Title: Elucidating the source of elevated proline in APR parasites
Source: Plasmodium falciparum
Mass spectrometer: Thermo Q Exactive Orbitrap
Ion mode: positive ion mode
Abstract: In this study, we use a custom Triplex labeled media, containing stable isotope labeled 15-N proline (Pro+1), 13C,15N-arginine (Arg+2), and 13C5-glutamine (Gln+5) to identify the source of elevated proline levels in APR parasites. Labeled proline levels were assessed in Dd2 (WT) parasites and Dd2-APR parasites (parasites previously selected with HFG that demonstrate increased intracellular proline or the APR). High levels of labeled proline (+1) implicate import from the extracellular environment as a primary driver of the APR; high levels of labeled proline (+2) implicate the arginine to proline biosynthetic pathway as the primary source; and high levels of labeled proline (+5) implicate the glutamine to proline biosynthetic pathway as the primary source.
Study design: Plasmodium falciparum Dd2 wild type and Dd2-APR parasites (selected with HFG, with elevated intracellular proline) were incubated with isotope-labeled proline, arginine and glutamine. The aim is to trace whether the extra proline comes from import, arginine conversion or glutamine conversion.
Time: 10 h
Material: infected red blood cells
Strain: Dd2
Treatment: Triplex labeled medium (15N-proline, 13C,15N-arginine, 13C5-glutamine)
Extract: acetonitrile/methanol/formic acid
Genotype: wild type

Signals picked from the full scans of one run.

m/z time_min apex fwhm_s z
77.038 8.28 3.4e5 2 -
111.020 8.28 2.3e5 9 -
104.136 8.29 1.2e6 1 -
104.080 8.29 1.1e6 1 -
217.119 8.29 7.9e5 4 1
144.982 8.29 1.0e6 26 -
104.078 8.29 5.5e5 1 -
146.981 8.29 4.5e5 25 -
161.970 8.29 3.1e5 20 -
121.966 8.29 1.9e5 7 -
172.031 8.29 1.7e5 5 -
133.074 8.30 1.0e6 4 -
104.136 8.30 7.3e5 1 1
114.066 8.30 5.0e5 5 -
140.996 8.30 4.9e5 21 -
131.343 8.30 2.1e5 3 -
285.128 8.30 2.1e5 2 -
116.972 8.30 1.8e5 19 -
118.065 8.31 1.3e6 81 -
263.147 8.31 7.6e5 3 1
176.041 8.31 2.2e5 4 -
132.817 8.31 2.0e5 3 -
370.176 8.31 1.9e5 4 -
104.078 8.32 4.2e5 1 -
152.022 8.32 2.7e5 9 -
145.955 8.32 2.2e5 19 -
104.119 8.33 7.2e5 1 -
104.080 8.33 6.5e5 1 -
104.104 8.33 3.6e5 1 -
176.103 8.34 5.1e5 4 -
159.077 8.34 8.2e5 4 -
104.119 8.34 4.4e5 2 -
253.122 8.35 2.6e5 4 1
214.059 8.35 2.5e5 5 -
198.085 8.35 5.2e5 4 1
261.088 8.36 5.9e5 16 -
141.984 8.36 5.8e5 23 -
83.060 8.36 2.5e5 52 -
132.102 8.36 2.0e5 5 -
77.038 8.37 3.6e5 4 -
191.067 8.37 2.1e5 4 -
160.097 8.38 1.0e6 4 1
104.135 8.38 2.5e5 2 -
324.060 8.39 1.8e5 10 -
132.037 8.39 1.7e5 1 -
124.087 8.44 6.7e5 3 -
250.178 8.44 2.0e5 11 -
238.045 8.46 2.8e5 4 -
216.064 8.47 5.8e5 4 1
293.057 8.47 2.9e5 4 -
277.083 8.47 6.2e5 5 1
277.062 8.47 3.5e5 12 1
256.070 8.48 1.7e5 3 -
128.019 8.49 3.2e5 1 -
330.171 8.51 3.1e5 5 -
262.165 8.51 2.2e5 4 -
276.156 8.52 3.2e5 4 1
440.641 8.52 2.5e5 12 -
202.144 8.54 2.2e5 4 -
440.140 8.55 5.2e5 11 -
82.014 8.55 4.9e5 2 -
94.545 8.55 2.8e5 2 -
223.989 8.56 8.5e5 4 1
316.988 8.56 2.4e5 6 -
77.038 8.57 3.9e5 12 1
146.030 8.57 1.4e6 6 1
95.044 8.57 4.7e5 5 -
91.542 8.57 3.8e5 5 -
176.128 8.58 1.1e6 4 1
172.133 8.58 9.5e5 4 -
170.047 8.58 4.7e5 6 -
94.546 8.58 3.7e5 5 -
73.532 8.58 3.3e5 3 -
146.165 8.58 2.3e5 25 -
83.037 8.58 2.3e5 2 -
86.993 8.58 2.3e5 6 -
111.010 8.58 1.0e6 6 -
203.007 8.58 9.0e5 8 -
141.051 8.58 7.3e5 6 1
82.014 8.58 6.8e5 5 -
291.977 8.58 5.2e5 6 1
179.991 8.58 4.3e5 8 -
355.981 8.58 2.9e5 4 -
124.041 8.58 2.9e5 5 -
83.536 8.58 2.7e5 5 -
164.067 8.58 2.3e5 5 -
225.987 8.58 2.0e5 4 -
112.006 8.59 1.3e6 6 -
192.062 8.59 9.1e5 6 1
268.961 8.59 4.2e5 6 -
218.984 8.59 4.0e5 4 1
83.038 8.59 2.5e5 3 -
94.547 8.59 2.4e5 5 -
148.028 8.59 2.0e5 6 -
332.964 8.59 1.8e5 3 -
210.197 8.59 3.7e5 4 1
182.962 8.59 1.9e5 4 -
200.973 8.60 1.9e5 5 -
129.066 8.60 4.3e5 2 -
147.031 8.60 1.9e5 6 -
